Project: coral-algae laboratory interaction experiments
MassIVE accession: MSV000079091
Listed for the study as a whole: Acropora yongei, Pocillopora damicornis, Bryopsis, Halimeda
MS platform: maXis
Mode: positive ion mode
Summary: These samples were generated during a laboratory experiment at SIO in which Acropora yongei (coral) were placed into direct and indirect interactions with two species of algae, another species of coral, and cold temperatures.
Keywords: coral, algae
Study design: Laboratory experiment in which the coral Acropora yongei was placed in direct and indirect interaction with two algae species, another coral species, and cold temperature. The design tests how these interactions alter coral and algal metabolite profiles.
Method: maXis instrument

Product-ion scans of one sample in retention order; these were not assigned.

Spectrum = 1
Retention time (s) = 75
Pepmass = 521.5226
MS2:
388.8137; 43 / 419.8552; 35 / 424.4738; 38 /
433.5032; 44 / 435.1135; 37 / 454.7982; 36 /
467.5512; 43 / 498.4886; 100 / 507.4980; 38 /
507.9880; 47

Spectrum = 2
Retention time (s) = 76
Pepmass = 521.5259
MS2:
395.4869; 51 / 421.3025; 30 / 425.8384; 33 /
427.7625; 32 / 434.9660; 30 / 453.3110; 30 /
480.4923; 35 / 484.4850; 30 / 494.8281; 35 /
498.4892; 100

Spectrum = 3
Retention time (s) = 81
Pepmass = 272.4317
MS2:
174.9603; 36 / 185.9087; 65 / 194.9053; 38 /
208.9574; 44 / 211.9137; 37 / 214.9217; 75 /
216.9487; 40 / 234.9504; 100 / 242.9029; 56 /
251.9090; 74

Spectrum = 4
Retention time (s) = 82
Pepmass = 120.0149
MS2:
92.0595; 14 / 100.9541; 37 / 116.9342; 100

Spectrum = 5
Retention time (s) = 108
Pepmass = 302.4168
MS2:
195.9070; 38 / 212.9147; 46 / 225.9021; 40 /
227.8838; 91 / 233.8944; 35 / 241.9029; 34 /
245.8945; 100 / 260.9069; 39 / 263.9051; 73 /
290.8933; 46

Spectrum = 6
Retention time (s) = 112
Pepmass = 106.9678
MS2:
103.3009; 100

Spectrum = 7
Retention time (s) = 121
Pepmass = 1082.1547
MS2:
143.0407; 32 / 144.0832; 40 / 161.1095; 100 /
162.1130; 31 / 163.0769; 31 / 167.1080; 26 /
922.0021; 26 / 930.7039; 25 / 961.9999; 26 /
969.5602; 25

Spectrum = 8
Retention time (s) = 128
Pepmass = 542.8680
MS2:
275.9560; 45 / 392.8240; 93 / 400.7824; 48 /
410.8479; 88 / 412.8295; 60 / 414.1381; 59 /
428.8549; 100 / 429.8587; 68 / 442.4884; 58 /
486.8066; 44

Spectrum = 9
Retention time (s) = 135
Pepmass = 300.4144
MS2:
136.0629; 92 / 194.9050; 100 / 211.9018; 50 /
212.9233; 57 / 215.9166; 46 / 224.9199; 47 /
233.9046; 48 / 242.9031; 50 / 281.8877; 69 /
297.9444; 47

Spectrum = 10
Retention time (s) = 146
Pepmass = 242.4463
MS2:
167.9135; 87 / 170.9154; 52 / 183.9187; 52 /
186.9102; 59 / 198.9311; 82 / 199.9332; 100 /
203.9130; 77 / 212.9184; 94 / 230.9501; 65 /
234.9536; 79

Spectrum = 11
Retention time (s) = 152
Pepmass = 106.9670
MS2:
97.9857; 100 / 105.1970; 73

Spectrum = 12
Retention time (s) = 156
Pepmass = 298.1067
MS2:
110.8523; 23 / 136.0637; 100 / 140.9177; 25 /
152.0576; 41 / 158.9346; 29 / 176.9035; 25 /
186.9169; 36 / 194.9171; 26 / 196.8764; 23 /
258.9149; 25

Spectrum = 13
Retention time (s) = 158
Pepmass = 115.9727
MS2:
97.1491; 100

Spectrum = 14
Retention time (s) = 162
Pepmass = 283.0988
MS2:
133.9792; 18 / 136.0632; 100 / 137.0688; 18 /
155.9160; 21 / 194.9155; 32 / 198.9307; 19 /
224.8940; 37 / 225.0745; 18 / 251.9064; 20 /
261.9091; 19

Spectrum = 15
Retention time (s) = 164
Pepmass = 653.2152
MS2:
410.1054; 66 / 496.0924; 68 / 500.7842; 84 /
503.7874; 100 / 539.0623; 98 / 545.7672; 71 /
547.7197; 94 / 570.7234; 71 / 588.7484; 74 /
620.7139; 100

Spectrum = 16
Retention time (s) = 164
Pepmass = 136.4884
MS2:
90.9524; 20 / 97.9547; 57 / 98.9533; 40 /
106.9647; 21 / 115.9697; 20 / 116.9316; 100 /
120.9400; 36 / 124.9741; 21 / 125.9692; 20 /
134.9409; 31

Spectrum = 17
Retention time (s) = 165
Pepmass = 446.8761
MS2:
136.0592; 100 / 168.1322; 48 / 185.1363; 50 /
272.8810; 48 / 299.2218; 54 / 316.3568; 53 /
318.8797; 57 / 350.8299; 58 / 362.8179; 56 /
419.0762; 51

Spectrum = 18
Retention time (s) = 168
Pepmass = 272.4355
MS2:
103.9364; 58 / 185.9057; 92 / 191.9284; 56 /
194.9155; 87 / 198.9290; 69 / 216.9379; 75 /
225.8989; 57 / 229.9028; 56 / 251.9133; 100 /
260.9160; 58

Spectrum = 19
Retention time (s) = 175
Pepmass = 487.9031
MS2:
313.8799; 34 / 332.8722; 46 / 333.3449; 40 /
350.8754; 80 / 392.8386; 63 / 410.8453; 63 /
411.8697; 35 / 412.8499; 36 / 428.8488; 100 /
430.8723; 37

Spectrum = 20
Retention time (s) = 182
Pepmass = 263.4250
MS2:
164.9621; 42 / 171.0220; 46 / 185.9140; 77 /
203.9068; 45 / 213.9373; 43 / 226.9236; 100 /
230.9332; 41 / 233.9329; 48 / 234.9544; 51 /
244.9352; 85

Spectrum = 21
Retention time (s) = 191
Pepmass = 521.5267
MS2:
171.1181; 72 / 262.1687; 89 / 262.9193; 86 /
378.7799; 75 / 386.9649; 72 / 403.0074; 75 /
411.2141; 81 / 424.9090; 74 / 442.4893; 100 /
454.2169; 78

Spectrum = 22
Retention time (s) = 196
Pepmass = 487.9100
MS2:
314.8482; 41 / 332.8585; 55 / 350.8739; 47 /
351.8918; 43 / 392.8234; 96 / 410.8374; 93 /
411.8254; 49 / 426.8040; 42 / 428.8494; 100 /
446.8561; 49

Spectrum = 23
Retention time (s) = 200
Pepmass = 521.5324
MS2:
291.0899; 35 / 369.9710; 39 / 377.4652; 48 /
386.4766; 60 / 395.4817; 55 / 433.4801; 48 /
443.0201; 46 / 480.4840; 100 / 489.5255; 35 /
498.4921; 73

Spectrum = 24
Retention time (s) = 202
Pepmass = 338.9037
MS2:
159.0902; 67 / 181.0847; 100 / 224.1335; 52 /
243.9140; 43 / 255.8910; 46 / 272.8834; 52 /
279.8806; 49 / 290.8986; 73 / 292.0202; 45 /
323.1015; 42

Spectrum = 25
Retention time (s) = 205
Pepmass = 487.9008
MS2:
129.1055; 33 / 314.8458; 29 / 332.8634; 35 /
350.8677; 29 / 368.8783; 31 / 381.8309; 28 /
392.8379; 100 / 410.8514; 45 / 428.8466; 35 /
429.8393; 28

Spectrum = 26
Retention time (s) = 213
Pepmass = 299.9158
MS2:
135.1186; 58 / 194.9161; 54 / 212.9126; 61 /
220.8769; 58 / 224.8997; 53 / 230.9234; 100 /
234.9179; 53 / 251.9071; 67 / 252.9109; 91 /
258.9145; 56

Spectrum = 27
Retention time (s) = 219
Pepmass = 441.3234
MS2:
116.0734; 88 / 120.0779; 38 / 185.1671; 100 /
213.1672; 52 / 290.9034; 40 / 300.9031; 30 /
340.2153; 37 / 376.8209; 31 / 378.8564; 42 /
438.8245; 32

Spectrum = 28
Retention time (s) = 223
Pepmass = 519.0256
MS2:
325.6503; 49 / 338.6652; 46 / 363.8389; 44 /
368.4523; 45 / 424.4682; 100 / 425.0068; 45 /
433.4826; 81 / 498.4911; 78 / 498.9929; 62 /
500.2328; 49

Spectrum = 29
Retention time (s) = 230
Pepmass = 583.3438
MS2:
187.1234; 60 / 336.1854; 56 / 336.6887; 63 /
390.2371; 100 / 390.7360; 59 / 410.8306; 59 /
411.8548; 73 / 483.8408; 74 / 498.7842; 55 /
505.7520; 56

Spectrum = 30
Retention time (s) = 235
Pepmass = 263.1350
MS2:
164.9724; 73 / 182.9090; 52 / 185.8996; 75 /
200.8936; 47 / 203.9178; 60 / 209.1269; 46 /
219.9121; 53 / 227.8877; 71 / 244.9442; 100 /
253.0872; 47
